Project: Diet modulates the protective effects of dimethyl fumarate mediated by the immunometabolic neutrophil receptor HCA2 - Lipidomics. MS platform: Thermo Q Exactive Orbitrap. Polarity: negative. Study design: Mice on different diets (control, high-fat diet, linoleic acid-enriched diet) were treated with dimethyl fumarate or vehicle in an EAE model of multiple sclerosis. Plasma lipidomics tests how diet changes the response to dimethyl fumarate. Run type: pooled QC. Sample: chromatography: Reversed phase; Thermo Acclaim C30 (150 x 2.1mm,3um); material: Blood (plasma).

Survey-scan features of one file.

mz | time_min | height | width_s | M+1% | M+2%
433.217 | 1.76 | 5.5e4 | 7 | - | -
698.912 | 1.76 | 4.0e4 | 28 | - | -
424.247 | 1.78 | 4.4e5 | 10 | 24 | -
420.218 | 1.78 | 2.9e5 | 11 | - | -
349.238 | 1.78 | 1.8e5 | 11 | - | -
263.165 | 1.78 | 1.5e5 | 13 | - | -
267.114 | 1.78 | 8.6e4 | 6 | - | -
348.233 | 1.78 | 8.0e4 | 13 | - | -
1084.988 | 1.78 | 6.5e4 | 22 | - | -
281.176 | 1.80 | 1.2e5 | 15 | - | -
269.176 | 1.80 | 7.0e4 | 15 | - | -
485.327 | 1.80 | 5.7e4 | 20 | - | -
387.275 | 1.80 | 4.8e4 | 10 | - | -
584.357 | 1.80 | 4.7e4 | 11 | - | -
313.238 | 1.83 | 3.0e5 | 22 | - | -
583.256 | 1.83 | 1.3e5 | 23 | 42 | -
391.285 | 1.83 | 1.1e5 | 13 | - | -
528.294 | 1.83 | 7.7e4 | 10 | - | -
693.135 | 1.83 | 7.5e4 | 8 | - | -
344.016 | 1.83 | 6.2e4 | 13 | - | -
396.215 | 1.83 | 6.0e4 | 10 | - | -
1070.025 | 1.83 | 5.5e4 | 17 | - | -
697.023 | 1.83 | 5.4e4 | 12 | - | -
445.296 | 1.83 | 5.3e4 | 10 | - | -
724.014 | 1.83 | 5.2e4 | 28 | - | -
323.186 | 1.83 | 3.3e4 | 8 | - | -
343.062 | 1.85 | 5.7e4 | 12 | - | -
1063.006 | 1.85 | 5.1e4 | 25 | - | -
478.198 | 1.85 | 4.1e4 | 11 | - | -
396.961 | 1.85 | 3.3e4 | 27 | - | -
403.065 | 1.93 | 1.7e5 | 11 | - | -
375.254 | 1.93 | 1.0e5 | 11 | - | -
449.327 | 1.93 | 5.8e4 | 23 | - | -
377.106 | 1.93 | 4.5e4 | 7 | - | -
578.310 | 1.93 | 4.2e4 | 11 | - | -
283.191 | 1.96 | 3.0e5 | 11 | 20 | -
295.191 | 1.96 | 1.5e5 | 14 | 21 | -
655.443 | 1.96 | 7.5e4 | 26 | 40 | -
305.031 | 1.96 | 5.4e4 | 9 | - | -
413.190 | 1.96 | 5.3e4 | 9 | - | -
377.161 | 1.96 | 5.2e4 | 10 | - | -
687.319 | 1.96 | 5.0e4 | 9 | - | -
307.191 | 1.96 | 3.9e4 | 22 | - | -
1054.056 | 1.96 | 3.8e4 | 17 | - | -
321.147 | 1.96 | 3.6e4 | 15 | - | -
787.136 | 1.96 | 3.5e4 | 9 | - | -
277.181 | 1.98 | 1.9e5 | 9 | 20 | -
710.979 | 1.98 | 1.3e5 | 35 | - | -
333.135 | 1.98 | 8.1e4 | 7 | - | -
350.125 | 1.98 | 6.5e4 | 7 | - | -
768.939 | 1.98 | 4.7e4 | 11 | - | -
690.002 | 1.98 | 3.7e4 | 26 | - | -
785.140 | 1.98 | 3.5e4 | 9 | - | -
297.153 | 2.01 | 5.2e5 | 12 | 15 | -
457.332 | 2.01 | 1.1e5 | 13 | - | -
321.207 | 2.01 | 5.0e4 | 20 | - | -
377.270 | 2.04 | 4.1e5 | 11 | 23 | -
309.207 | 2.04 | 8.8e4 | 21 | - | -
711.985 | 2.08 | 6.3e4 | 33 | - | -
521.046 | 2.08 | 6.3e4 | 11 | - | -
387.034 | 2.08 | 5.3e4 | 13 | - | -
840.941 | 2.08 | 3.6e4 | 17 | - | -
485.069 | 2.11 | 4.4e5 | 13 | 24 | 12
688.998 | 2.11 | 9.0e4 | 37 | - | -
610.315 | 2.13 | 1.6e5 | 12 | - | -
285.207 | 2.13 | 9.5e4 | 16 | 27 | -
387.156 | 2.13 | 7.1e4 | 8 | - | -
389.270 | 2.13 | 6.3e4 | 8 | - | -
357.228 | 2.13 | 4.1e4 | 9 | - | -
297.207 | 2.13 | 3.7e4 | 21 | - | -
550.294 | 2.17 | 8.8e4 | 11 | - | -
586.315 | 2.20 | 9.5e5 | 13 | 34 | -
309.174 | 2.20 | 5.8e5 | 10 | 15 | -
526.294 | 2.20 | 5.1e5 | 11 | 33 | -
315.254 | 2.20 | 2.6e5 | 11 | 20 | -
483.311 | 2.20 | 1.4e5 | 9 | 39 | -
569.273 | 2.20 | 8.0e4 | 10 | - | -
501.300 | 2.20 | 7.9e4 | 11 | - | -
498.263 | 2.20 | 7.4e4 | 11 | - | -
654.304 | 2.20 | 6.5e4 | 10 | - | -
327.180 | 2.20 | 5.0e4 | 9 | - | -
778.966 | 2.20 | 4.2e4 | 28 | - | -
326.188 | 2.22 | 1.3e5 | 15 | - | -
643.289 | 2.22 | 1.0e5 | 12 | - | -
547.957 | 2.22 | 5.5e4 | 26 | - | -
301.217 | 2.22 | 3.9e4 | 8 | - | -
536.299 | 2.26 | 1.3e5 | 19 | 33 | -
811.298 | 2.26 | 1.0e5 | 8 | - | -
716.263 | 2.26 | 7.5e4 | 8 | - | -
698.291 | 2.26 | 4.4e4 | 8 | - | -
580.287 | 2.30 | 3.3e5 | 9 | 25 | -
311.222 | 2.30 | 3.1e5 | 15 | - | -
630.303 | 2.30 | 2.1e5 | 11 | 31 | -
277.217 | 2.30 | 1.4e5 | 11 | - | -
648.274 | 2.30 | 1.3e5 | 11 | - | -
476.278 | 2.30 | 6.0e4 | 12 | - | -
641.463 | 2.30 | 5.6e4 | 13 | - | -
353.200 | 2.33 | 5.2e5 | 11 | - | -
295.227 | 2.33 | 1.2e5 | 11 | - | -
455.316 | 2.38 | 3.4e5 | 13 | - | -
680.317 | 2.42 | 7.0e5 | 9 | - | -
606.302 | 2.42 | 3.6e5 | 11 | - | -
429.300 | 2.42 | 3.6e5 | 9 | - | -
1106.648 | 2.44 | 7.0e5 | 9 | - | -
1031.631 | 2.44 | 5.6e5 | 6 | - | -
656.356 | 2.44 | 4.2e5 | 6 | - | -
1180.666 | 2.44 | 4.0e5 | 9 | - | -
327.232 | 2.49 | 9.0e5 | 12 | 31 | -
556.325 | 2.49 | 8.0e5 | 15 | - | -
507.272 | 2.58 | 4.7e5 | 12 | - | -
1694.978 | 2.62 | 9.2e5 | 17 | 112 | 72
1127.685 | 2.62 | 7.5e5 | 11 | - | -
1045.645 | 2.70 | 7.8e5 | 6 | - | -
863.327 | 2.70 | 5.2e5 | 22 | - | -
466.293 | 2.70 | 4.5e5 | 10 | - | -
1219.636 | 2.76 | 9.4e5 | 9 | 74 | -
571.288 | 2.79 | 8.1e5 | 9 | - | -
700.305 | 2.79 | 6.2e5 | 7 | - | -
300.004 | 2.79 | 1.8e5 | 13 | - | -
315.041 | 2.81 | 3.9e5 | 16 | - | -
621.304 | 2.85 | 8.4e5 | 26 | 35 | -
492.309 | 2.85 | 5.0e5 | 10 | - | -
1127.648 | 2.85 | 5.0e5 | 13 | - | -
1177.663 | 2.88 | 4.3e5 | 13 | 77 | -
329.248 | 2.88 | 4.2e5 | 10 | - | -
634.371 | 2.88 | 2.6e5 | 10 | - | -
597.304 | 2.92 | 9.5e5 | 11 | - | -
305.248 | 2.92 | 8.5e5 | 13 | 30 | -
658.333 | 2.92 | 4.5e5 | 13 | - | -
1135.692 | 2.92 | 3.8e5 | 14 | - | -
401.086 | 2.97 | 7.0e5 | 11 | - | -
1171.636 | 3.03 | 7.5e5 | 21 | - | -
530.303 | 3.08 | 6.8e5 | 16 | - | -
2077.336 | 3.12 | 7.2e5 | 11 | - | -
481.257 | 3.12 | 6.8e5 | 11 | - | -
556.317 | 3.27 | 5.3e5 | 10 | - | -
1678.032 | 3.32 | 9.3e5 | 10 | - | -
1223.666 | 3.36 | 8.7e5 | 11 | 61 | -
702.320 | 3.36 | 6.1e5 | 16 | - | -
546.280 | 3.41 | 3.9e5 | 8 | - | -
2058.245 | 3.41 | 3.4e5 | 13 | 109 | -
1926.169 | 3.45 | 7.3e5 | 14 | 87 | 54
524.335 | 3.45 | 6.1e5 | 14 | 40 | -
1970.196 | 3.45 | 5.1e5 | 14 | 118 | 67
2014.221 | 3.45 | 4.6e5 | 16 | 107 | 69
1838.120 | 3.50 | 7.2e5 | 16 | 101 | 60
1882.144 | 3.50 | 7.2e5 | 16 | 104 | 62
653.405 | 3.50 | 4.9e5 | 11 | 40 | -
464.314 | 3.50 | 3.7e5 | 14 | 25 | -
728.336 | 3.50 | 1.5e5 | 11 | - | -
676.305 | 3.50 | 8.6e4 | 19 | - | -
505.313 | 3.50 | 6.4e4 | 17 | - | -
1794.094 | 3.54 | 7.5e5 | 16 | 110 | 60
1750.068 | 3.54 | 7.1e5 | 19 | 95 | 50
660.349 | 3.54 | 1.8e5 | 14 | - | -
691.397 | 3.54 | 1.6e5 | 11 | - | -
1706.043 | 3.59 | 7.0e5 | 17 | 93 | 51
1662.018 | 3.59 | 5.1e5 | 17 | 103 | 64
594.339 | 3.59 | 1.3e5 | 11 | - | -
662.327 | 3.59 | 8.8e4 | 11 | - | -
377.246 | 3.59 | 5.4e4 | 11 | - | -
1365.972 | 3.59 | 5.1e4 | 19 | - | -
436.283 | 3.63 | 7.1e5 | 11 | 22 | -
1617.990 | 3.63 | 4.6e5 | 17 | 84 | 46
1573.964 | 3.63 | 3.8e5 | 17 | 87 | 43
622.333 | 3.63 | 3.5e5 | 11 | 31 | -
413.305 | 3.63 | 1.9e5 | 8 | - | -
690.321 | 3.63 | 1.8e5 | 14 | - | -
463.290 | 3.63 | 1.2e5 | 14 | - | -
758.309 | 3.63 | 1.1e5 | 8 | - | -
1123.509 | 3.63 | 1.1e5 | 8 | - | -
676.162 | 3.63 | 7.3e4 | 21 | 56 | -
600.167 | 3.63 | 5.5e4 | 11 | - | -
1229.330 | 3.68 | 6.0e5 | 19 | 80 | 37
682.150 | 3.68 | 5.2e5 | 13 | 31 | -
1529.939 | 3.68 | 2.5e5 | 19 | 83 | 41
674.219 | 3.68 | 2.0e5 | 20 | 45 | -
658.173 | 3.68 | 1.8e5 | 20 | 37 | -
438.299 | 3.68 | 1.8e5 | 11 | - | -
1485.913 | 3.68 | 1.8e5 | 16 | 66 | 40
269.248 | 3.68 | 1.7e5 | 16 | 21 | -
494.288 | 3.68 | 1.5e5 | 14 | - | -
568.177 | 3.68 | 1.2e5 | 20 | 27 | -
540.161 | 3.68 | 1.1e5 | 16 | 53 | -
624.143 | 3.68 | 9.5e4 | 20 | - | -
586.166 | 3.68 | 8.9e4 | 23 | 40 | -
1289.389 | 3.68 | 8.7e4 | 11 | 77 | -
1227.337 | 3.68 | 8.2e4 | 13 | - | -
650.139 | 3.68 | 7.8e4 | 13 | - | -
1245.325 | 3.68 | 5.9e4 | 20 | 54 | 89
826.295 | 3.68 | 5.1e4 | 11 | - | -
598.373 | 3.68 | 5.1e4 | 15 | - | -
580.362 | 3.73 | 5.2e5 | 15 | 34 | -
520.340 | 3.73 | 4.1e5 | 15 | 33 | -
750.137 | 3.73 | 3.6e5 | 16 | 44 | -
466.294 | 3.73 | 2.2e5 | 11 | - | -
674.184 | 3.73 | 2.2e5 | 20 | 47 | -
1441.889 | 3.73 | 1.1e5 | 13 | 81 | -
636.144 | 3.73 | 9.3e4 | 13 | - | -
672.121 | 3.73 | 8.2e4 | 14 | - | -
699.078 | 3.73 | 7.9e4 | 11 | - | -
981.147 | 3.73 | 6.5e4 | 13 | - | -
632.172 | 3.73 | 6.2e4 | 14 | - | -
453.262 | 3.73 | 6.2e4 | 16 | - | -
732.132 | 3.73 | 5.9e4 | 11 | - | -
547.957 | 3.73 | 5.8e4 | 19 | - | -
692.132 | 3.73 | 5.1e4 | 13 | - | -
485.069 | 3.77 | 6.0e5 | 9 | - | -
462.299 | 3.77 | 2.5e5 | 10 | - | -
818.125 | 3.77 | 1.2e5 | 13 | 48 | -
524.299 | 3.77 | 9.4e4 | 15 | - | -
271.228 | 3.77 | 7.7e4 | 20 | - | -
557.108 | 3.81 | 7.0e5 | 9 | - | -
696.452 | 3.81 | 3.0e5 | 9 | - | -
489.278 | 3.81 | 1.7e5 | 9 | - | -
680.056 | 3.81 | 1.2e5 | 9 | - | -
618.377 | 3.85 | 2.7e5 | 12 | 40 | -
424.285 | 3.85 | 2.3e5 | 9 | - | -
558.356 | 3.85 | 2.1e5 | 12 | - | -
1205.513 | 3.85 | 2.1e5 | 9 | - | -
489.306 | 3.85 | 1.6e5 | 18 | - | -
889.342 | 3.85 | 1.4e5 | 9 | - | -
295.264 | 3.85 | 1.1e5 | 12 | - | -
680.375 | 3.85 | 9.0e4 | 9 | - | -
1296.689 | 3.88 | 6.6e5 | 9 | - | -
772.324 | 3.88 | 6.2e5 | 17 | - | -
535.400 | 3.88 | 3.7e5 | 9 | 19 | -
1364.676 | 3.88 | 3.6e5 | 9 | - | -
361.163 | 3.88 | 2.7e5 | 9 | - | -
315.041 | 3.88 | 2.6e5 | 36 | - | -
626.320 | 3.88 | 2.3e5 | 9 | - | -
694.430 | 3.88 | 1.8e5 | 9 | - | -
393.300 | 3.88 | 1.4e5 | 7 | - | -
405.189 | 3.88 | 1.2e5 | 9 | - | -
311.168 | 3.88 | 1.1e5 | 29 | - | -
297.243 | 3.88 | 8.8e4 | 23 | - | -
1819.046 | 3.93 | 5.4e5 | 22 | - | -
1217.670 | 3.93 | 2.5e5 | 9 | - | -
2342.406 | 3.95 | 4.3e5 | 16 | 91 | 101
1135.748 | 3.95 | 3.9e5 | 14 | 81 | -
1150.685 | 3.95 | 3.4e5 | 20 | - | -
1821.055 | 3.95 | 2.8e5 | 22 | - | -
2798.763 | 3.98 | 6.6e5 | 14 | 121 | -
1390.722 | 3.98 | 5.1e5 | 11 | 57 | -
1173.726 | 3.98 | 3.8e5 | 16 | - | -
585.351 | 3.98 | 3.6e5 | 22 | - | -
1915.086 | 3.98 | 3.5e5 | 14 | - | -
1138.527 | 3.98 | 2.7e5 | 18 | - | -
509.288 | 4.02 | 6.0e5 | 11 | - | -
1229.705 | 4.02 | 6.0e5 | 22 | 45 | -
1887.037 | 4.02 | 3.0e5 | 20 | - | -
293.175 | 4.02 | 2.7e5 | 27 | - | -
1105.740 | 4.05 | 7.9e5 | 14 | 78 | -
1061.678 | 4.05 | 7.6e5 | 13 | - | -
568.398 | 4.05 | 7.5e5 | 13 | - | -
1081.695 | 4.05 | 6.8e5 | 16 | 57 | 69
2051.394 | 4.05 | 6.2e5 | 12 | - | -
1605.054 | 4.05 | 6.1e5 | 11 | - | -
371.220 | 4.05 | 4.2e5 | 5 | - | -
867.358 | 4.05 | 3.7e5 | 22 | - | -
1175.685 | 4.05 | 3.1e5 | 12 | - | -
1108.714 | 4.05 | 2.3e5 | 16 | - | -
1527.033 | 4.08 | 8.3e5 | 13 | 92 | -
1820.050 | 4.08 | 5.0e5 | 22 | - | -
1595.018 | 4.08 | 4.4e5 | 7 | 131 | -
1149.683 | 4.08 | 3.6e5 | 22 | - | -
1664.012 | 4.08 | 3.1e5 | 7 | - | -
309.279 | 4.08 | 2.8e5 | 14 | - | -
1063.689 | 4.08 | 2.8e5 | 17 | - | -
1071.659 | 4.11 | 7.4e5 | 9 | 57 | -
1139.649 | 4.11 | 3.8e5 | 7 | 71 | -
1185.727 | 4.11 | 3.0e5 | 5 | - | -
566.346 | 4.11 | 2.1e5 | 7 | - | -
1221.665 | 4.11 | 2.0e5 | 5 | - | -
548.296 | 4.15 | 7.0e5 | 16 | - | -
705.340 | 4.15 | 4.5e5 | 27 | 24 | -
1363.673 | 4.15 | 4.4e5 | 7 | - | -
279.232 | 4.15 | 4.3e5 | 7 | - | -
713.129 | 4.15 | 3.9e5 | 7 | - | -
638.404 | 4.15 | 2.4e5 | 8 | - | -
840.312 | 4.17 | 4.1e5 | 8 | - | -
773.328 | 4.17 | 2.3e5 | 8 | - | -
616.284 | 4.17 | 2.3e5 | 7 | - | -
694.308 | 4.17 | 1.9e5 | 8 | - | -
626.321 | 4.17 | 1.8e5 | 7 | - | -
1431.661 | 4.17 | 1.7e5 | 8 | - | -
1208.638 | 4.17 | 1.4e5 | 4 | - | -
578.383 | 4.17 | 1.2e5 | 8 | - | -
476.278 | 4.17 | 1.2e5 | 8 | - | -
957.328 | 4.17 | 1.2e5 | 6 | - | -
684.273 | 4.17 | 1.1e5 | 6 | - | -
748.363 | 4.17 | 1.1e5 | 4 | - | -
820.247 | 4.17 | 7.3e4 | 6 | - | -
364.210 | 4.17 | 6.7e4 | 6 | - | -
889.342 | 4.17 | 6.3e4 | 6 | - | -
473.282 | 4.17 | 6.1e4 | 6 | - | -
908.300 | 4.19 | 2.7e5 | 8 | - | -
976.287 | 4.19 | 1.9e5 | 9 | 45 | 12
419.257 | 4.19 | 6.6e4 | 8 | - | -
378.153 | 4.19 | 6.5e4 | 8 | - | -
816.351 | 4.19 | 6.4e4 | 6 | - | -
378.241 | 4.19 | 6.2e4 | 20 | - | -
409.311 | 4.19 | 5.9e4 | 9 | - | -
602.163 | 4.19 | 4.8e4 | 14 | - | -
888.235 | 4.19 | 4.7e4 | 5 | - | -
857.299 | 4.19 | 4.4e4 | 6 | - | -
825.108 | 4.22 | 5.3e5 | 8 | 49 | 27
441.203 | 4.22 | 4.6e5 | 8 | 27 | -
1044.276 | 4.22 | 1.1e5 | 9 | 40 | -
620.393 | 4.22 | 9.4e4 | 9 | - | -
560.373 | 4.22 | 8.1e4 | 8 | - | -
797.113 | 4.22 | 7.3e4 | 9 | - | -
815.080 | 4.22 | 6.5e4 | 6 | 47 | 44
1112.262 | 4.22 | 6.3e4 | 9 | - | -
1205.666 | 4.22 | 4.4e4 | 8 | - | -
842.098 | 4.22 | 3.7e4 | 6 | - | -
1265.983 | 4.22 | 3.6e4 | 29 | - | -
398.234 | 4.25 | 6.1e5 | 6 | - | -
655.160 | 4.25 | 1.1e5 | 6 | - | -
445.333 | 4.25 | 8.7e4 | 21 | - | -
656.161 | 4.25 | 7.6e4 | 6 | 64 | -
645.131 | 4.25 | 4.9e4 | 8 | 51 | -
1180.250 | 4.25 | 3.8e4 | 8 | - | -
396.218 | 4.27 | 4.5e5 | 8 | 26 | -
457.084 | 4.27 | 5.7e4 | 43 | - | -
1106.624 | 4.27 | 5.2e4 | 6 | 60 | -
1128.605 | 4.27 | 4.7e4 | 6 | - | -
875.532 | 4.27 | 4.0e4 | 8 | - | -
605.239 | 4.30 | 4.1e5 | 10 | 40 | 9
627.221 | 4.30 | 1.9e5 | 8 | 43 | -
859.539 | 4.30 | 1.5e5 | 8 | 54 | 18
649.204 | 4.30 | 1.5e5 | 8 | 36 | -
673.227 | 4.30 | 8.7e4 | 6 | 44 | -
754.076 | 4.30 | 7.7e4 | 8 | 59 | 53
492.347 | 4.30 | 7.4e4 | 11 | 33 | -
299.259 | 4.30 | 5.7e4 | 8 | - | -
552.368 | 4.30 | 5.6e4 | 11 | 35 | -
467.315 | 4.30 | 5.1e4 | 15 | - | -
744.049 | 4.30 | 4.9e4 | 8 | 59 | 66
671.185 | 4.30 | 4.7e4 | 8 | - | -
741.215 | 4.30 | 4.5e4 | 8 | - | -
611.431 | 4.30 | 3.7e4 | 11 | - | -
589.449 | 4.32 | 1.6e5 | 11 | 40 | -
329.249 | 4.32 | 1.1e5 | 7 | - | -
522.322 | 4.35 | 1.4e5 | 10 | 30 | -
535.349 | 4.35 | 5.2e4 | 13 | - | -
873.518 | 4.35 | 4.8e4 | 10 | - | -
494.363 | 4.39 | 6.0e5 | 11 | 31 | 4
554.384 | 4.39 | 4.7e5 | 11 | 30 | 5
481.300 | 4.39 | 4.1e5 | 9 | 26 | 6
650.367 | 4.39 | 2.4e5 | 12 | 39 | 8
724.485 | 4.39 | 2.3e5 | 8 | 39 | 10
718.355 | 4.39 | 1.9e5 | 11 | 32 | -
297.280 | 4.39 | 1.5e5 | 15 | 21 | -
491.323 | 4.39 | 1.4e5 | 13 | 26 | 9
786.342 | 4.39 | 1.3e5 | 12 | 36 | -
922.318 | 4.39 | 9.7e4 | 12 | 31 | -
854.330 | 4.39 | 9.7e4 | 12 | 37 | -
990.304 | 4.39 | 7.1e4 | 21 | 50 | -
1058.293 | 4.39 | 5.4e4 | 18 | - | -
622.372 | 4.39 | 5.3e4 | 12 | 41 | -
690.359 | 4.39 | 4.6e4 | 11 | - | -
507.348 | 4.39 | 4.4e4 | 7 | - | -
1126.280 | 4.39 | 3.9e4 | 11 | 53 | -
531.277 | 4.39 | 3.8e4 | 7 | - | -
810.524 | 4.39 | 3.6e4 | 9 | - | -
708.326 | 4.39 | 3.3e4 | 7 | - | -
325.275 | 4.39 | 3.3e4 | 15 | - | -
464.315 | 4.41 | 6.9e5 | 11 | 27 | -
463.290 | 4.41 | 4.4e5 | 7 | 31 | -
981.132 | 4.41 | 2.0e5 | 9 | 52 | 41
467.375 | 4.41 | 2.0e5 | 11 | 30 | -
485.070 | 4.41 | 7.9e4 | 9 | 31 | -
489.357 | 4.41 | 7.5e4 | 12 | 44 | -
998.123 | 4.41 | 6.2e4 | 9 | 54 | 34
971.103 | 4.41 | 5.1e4 | 11 | 87 | 80
532.303 | 4.41 | 4.6e4 | 9 | - | -
433.333 | 4.41 | 3.7e4 | 23 | - | -
520.379 | 4.41 | 3.7e4 | 12 | - | -
447.308 | 4.41 | 3.7e4 | 12 | - | -
646.410 | 4.41 | 3.5e4 | 11 | - | -
608.396 | 4.41 | 3.4e4 | 20 | - | -
727.135 | 4.44 | 8.0e4 | 8 | 57 | 69
313.079 | 4.44 | 6.9e4 | 10 | - | -
737.164 | 4.44 | 6.5e4 | 10 | 57 | 41
754.155 | 4.44 | 5.9e4 | 8 | 71 | 55
494.327 | 4.47 | 6.6e4 | 10 | 27 | -
524.338 | 4.47 | 5.6e4 | 10 | - | -
297.048 | 4.47 | 5.1e4 | 8 | - | -
974.566 | 4.47 | 4.3e4 | 8 | 61 | -
1045.675 | 4.47 | 3.6e4 | 10 | 72 | -
466.332 | 4.50 | 3.3e5 | 10 | 27 | 4
722.464 | 4.50 | 7.8e4 | 13 | 37 | -
299.260 | 4.50 | 4.7e4 | 9 | - | -
444.317 | 4.50 | 3.4e4 | 8 | - | -
776.517 | 4.52 | 1.3e5 | 9 | 42 | 13
447.349 | 4.52 | 1.2e5 | 40 | 31 | -
1283.646 | 4.52 | 7.3e4 | 7 | 53 | 27
511.348 | 4.52 | 6.0e4 | 9 | 33 | -
469.331 | 4.52 | 5.9e4 | 32 | - | -
